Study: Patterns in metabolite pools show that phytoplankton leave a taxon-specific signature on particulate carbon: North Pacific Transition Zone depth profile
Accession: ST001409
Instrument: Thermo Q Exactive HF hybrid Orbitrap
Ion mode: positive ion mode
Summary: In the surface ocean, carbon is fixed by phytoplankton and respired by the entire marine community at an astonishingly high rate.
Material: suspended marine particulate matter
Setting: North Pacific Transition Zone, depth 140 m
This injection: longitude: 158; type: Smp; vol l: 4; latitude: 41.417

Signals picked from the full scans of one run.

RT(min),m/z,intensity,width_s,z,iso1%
12.37,123.393,4.7e4,109,-,-
12.38,209.070,6.2e4,129,-,-
12.38,155.082,4.1e4,24,-,-
12.38,97.001,3.6e4,16,-,-
12.40,396.037,4.2e4,16,-,-
12.40,175.098,3.9e4,13,-,-
12.40,133.076,3.3e4,5,-,-
12.41,116.071,5.0e4,141,-,-
12.41,239.985,3.4e4,29,-,-
12.43,279.001,1.2e5,204,-,-
12.43,88.051,5.7e4,13,-,-
12.43,208.074,5.5e4,59,-,-
12.43,327.001,4.3e4,102,-,-
12.44,167.050,6.6e4,27,-,-
12.44,139.028,5.2e4,7,-,-
12.46,397.971,1.3e5,204,-,-
12.46,395.008,7.2e4,133,-,-
12.46,271.974,6.0e4,142,-,-
12.46,147.113,4.7e4,51,-,-
12.46,127.062,4.5e4,56,-,-
12.46,100.051,3.9e4,15,-,-
12.46,333.081,3.8e4,27,-,-
12.46,223.021,3.6e4,10,-,-
12.46,156.038,3.4e4,8,-,-
12.47,206.077,5.6e4,13,-,-
12.47,161.096,3.5e4,15,-,-
12.49,84.045,2.3e5,10,-,-
12.49,123.007,3.7e4,10,-,-
12.50,224.037,1.8e5,174,-,-
12.50,413.109,6.1e4,9,-,-
12.50,564.129,5.0e4,8,-,-
12.50,142.098,4.7e4,50,-,-
12.50,191.093,4.3e4,53,-,-
12.52,252.083,2.3e5,7,-,-
12.52,372.190,2.3e5,10,-,-
12.52,102.055,9.8e4,7,-,-
12.52,211.056,9.6e4,8,-,-
12.52,113.091,8.0e4,12,-,-
12.52,417.156,6.5e4,9,-,-
12.52,171.076,4.0e4,4,-,-
12.52,227.532,3.9e4,5,-,-
12.52,115.050,3.4e4,6,-,-
12.53,74.531,4.6e4,72,-,-
12.53,650.883,4.5e4,6,-,-
12.53,371.187,3.9e4,4,-,-
12.53,114.066,3.5e4,11,-,-
12.53,284.295,3.4e4,14,-,-
12.53,199.180,3.3e4,49,-,-
12.55,189.062,6.3e4,41,-,-
12.55,227.024,5.3e4,93,-,-
12.55,309.991,4.0e4,9,-,-
12.55,72.045,3.9e4,32,-,-
12.55,546.938,3.6e4,11,-,-
12.55,384.221,3.3e4,27,-,-
12.56,143.055,9.8e4,140,-,-
12.56,89.071,8.6e4,74,-,-
12.56,227.536,5.1e4,11,-,-
12.56,501.949,4.1e4,56,-,-
12.56,126.075,3.9e4,5,-,-
12.56,236.113,3.9e4,7,-,-
12.56,277.199,3.5e4,8,-,-
12.56,216.085,3.5e4,8,-,-
12.56,147.076,3.4e4,4,-,-
12.58,148.106,7.1e4,123,-,-
12.58,135.076,6.3e4,9,-,-
12.58,587.248,5.1e4,59,-,-
12.58,135.066,4.8e4,98,-,-
12.58,289.000,4.4e4,38,-,-
12.58,202.108,4.3e4,5,-,-
12.58,158.027,3.9e4,32,-,-
12.58,137.056,3.9e4,75,-,-
12.58,117.102,3.8e4,12,-,-
12.59,175.083,1.1e5,10,-,-
12.59,352.014,5.8e4,29,-,-
12.59,278.211,5.0e4,74,-,-
12.59,228.069,4.1e4,26,-,-
12.61,120.091,5.1e4,35,-,-
12.61,181.108,4.4e4,81,-,-
12.61,98.060,3.9e4,11,-,-
12.61,270.279,3.4e4,7,-,-
12.62,115.059,1.3e5,25,-,-
12.62,162.076,4.6e4,7,-,-
12.62,217.107,4.3e4,21,-,-
12.64,153.039,3.4e4,16,-,-
12.65,184.073,1.0e5,18,-,-
12.65,396.037,4.4e4,37,-,-
12.65,333.081,4.1e4,14,-,-
12.65,458.971,4.0e4,13,-,-
12.65,172.181,3.8e4,21,-,-
12.65,83.018,3.3e4,32,-,-
12.67,148.097,5.5e4,36,-,-
12.70,236.916,3.9e4,18,-,-
12.70,504.912,3.3e4,9,-,-
12.71,243.023,4.6e4,82,-,-
12.73,194.059,2.1e5,204,-,-
12.73,181.051,1.1e5,117,-,-
12.73,228.019,7.5e4,10,-,-
12.73,82.053,4.4e4,21,-,-
12.74,140.067,1.7e5,205,-,-
12.74,626.910,7.1e4,44,-,-
12.74,229.016,4.7e4,116,-,-
12.74,193.108,4.6e4,9,-,-
12.74,711.881,3.5e4,22,-,-
12.74,156.138,3.3e4,5,-,-
12.76,134.071,3.9e4,22,-,-
12.76,116.059,3.7e4,10,-,-
12.77,502.915,7.3e4,42,-,-
12.77,356.279,5.3e4,27,-,-
12.77,146.129,5.3e4,95,-,-
12.77,99.041,4.2e4,50,-,-
12.77,136.022,4.1e4,22,-,-
12.77,201.995,3.8e4,14,-,-
12.79,498.950,1.3e5,204,-,-
12.79,649.882,7.4e4,31,-,-
12.79,139.028,5.7e4,55,-,-
12.79,401.247,3.9e4,29,-,-
12.79,90.055,3.7e4,8,-,-
12.80,167.154,4.6e4,29,-,-
12.80,352.014,4.1e4,30,-,-
12.80,629.909,3.5e4,8,-,-
12.80,162.103,3.5e4,21,-,-
12.80,187.108,3.3e4,9,-,-
12.82,339.345,1.0e5,76,-,-
12.82,134.045,7.1e4,8,-,-
12.82,122.689,5.2e4,140,-,-
12.82,195.088,4.5e4,25,-,-
12.82,153.102,4.4e4,38,-,-
12.82,109.101,4.1e4,55,-,-
12.82,122.060,3.7e4,22,-,-
12.83,458.971,4.0e4,44,-,-
12.83,155.081,3.4e4,18,-,-
12.85,60.081,4.2e4,74,-,-
12.86,181.082,1.3e5,205,-,-
12.86,167.050,6.3e4,10,-,-
12.86,228.069,4.7e4,61,-,-
12.86,157.170,4.2e4,45,-,-
12.86,178.098,3.5e4,33,-,-
12.86,256.264,3.4e4,10,-,-
12.88,115.059,1.1e5,21,-,-
12.88,100.040,4.7e4,46,-,-
12.88,82.053,3.9e4,26,-,-
12.89,103.087,7.1e4,77,-,-
12.89,272.009,5.3e4,44,-,-
12.89,267.976,3.5e4,23,-,-
12.89,190.050,3.5e4,18,-,-
12.91,142.002,1.0e5,142,-,-
12.91,105.954,9.3e4,95,-,-
12.91,503.912,7.9e4,36,-,-
12.91,75.100,6.3e4,36,-,-
12.91,145.001,5.2e4,16,-,-
12.91,239.985,4.5e4,31,-,-
12.91,108.081,3.6e4,16,-,-
12.92,125.082,2.4e5,81,-,-
12.92,83.015,1.7e5,71,-,-
12.92,181.170,1.1e5,219,-,-
12.92,312.016,6.2e4,87,-,-
12.92,455.961,5.0e4,68,-,-
12.92,95.086,4.3e4,61,-,-
12.92,733.852,4.2e4,49,-,-
12.92,710.879,4.2e4,28,-,-
12.92,144.102,3.9e4,15,-,-
12.92,191.093,3.3e4,15,-,-
12.94,500.949,9.3e4,91,-,-
12.94,243.016,8.6e4,113,-,-
12.94,628.909,6.1e4,15,-,-
12.94,126.091,4.1e4,25,-,-
12.95,144.052,5.7e4,30,-,-
12.95,277.199,3.9e4,14,-,-
12.95,177.054,3.3e4,7,-,-
12.97,135.066,5.1e4,70,-,-
12.97,582.919,4.4e4,18,-,-
12.97,650.883,4.3e4,27,-,-
12.97,180.113,3.7e4,30,-,-
12.98,74.072,6.2e4,56,-,-
12.98,223.987,4.8e4,40,-,-
12.98,353.207,4.6e4,33,-,-
12.98,587.750,4.2e4,25,-,-
13.00,152.039,1.1e5,139,-,-
13.00,111.039,4.2e4,23,-,-
13.00,161.096,3.5e4,10,-,-
13.01,115.059,1.3e5,22,-,-
13.01,309.991,3.4e4,11,-,-
13.03,163.133,4.5e4,51,-,-
13.03,127.050,4.0e4,12,-,-
13.03,288.289,3.8e4,14,-,-
13.04,180.054,7.9e4,196,-,-
13.04,712.878,4.8e4,39,1,57
13.04,87.092,3.7e4,18,-,-
13.06,185.095,4.7e4,10,-,-
13.06,482.938,4.0e4,16,-,-
13.06,120.091,4.0e4,14,-,-
13.06,130.123,3.8e4,36,-,-
13.07,142.048,5.8e4,5,-,-
13.07,223.052,4.7e4,37,-,-
13.07,148.097,4.5e4,52,-,-
13.07,136.022,4.5e4,89,-,-
13.07,175.098,3.5e4,51,-,-
13.07,95.049,3.3e4,20,-,-
13.09,123.007,5.0e4,116,-,-
13.09,147.113,4.6e4,41,-,-
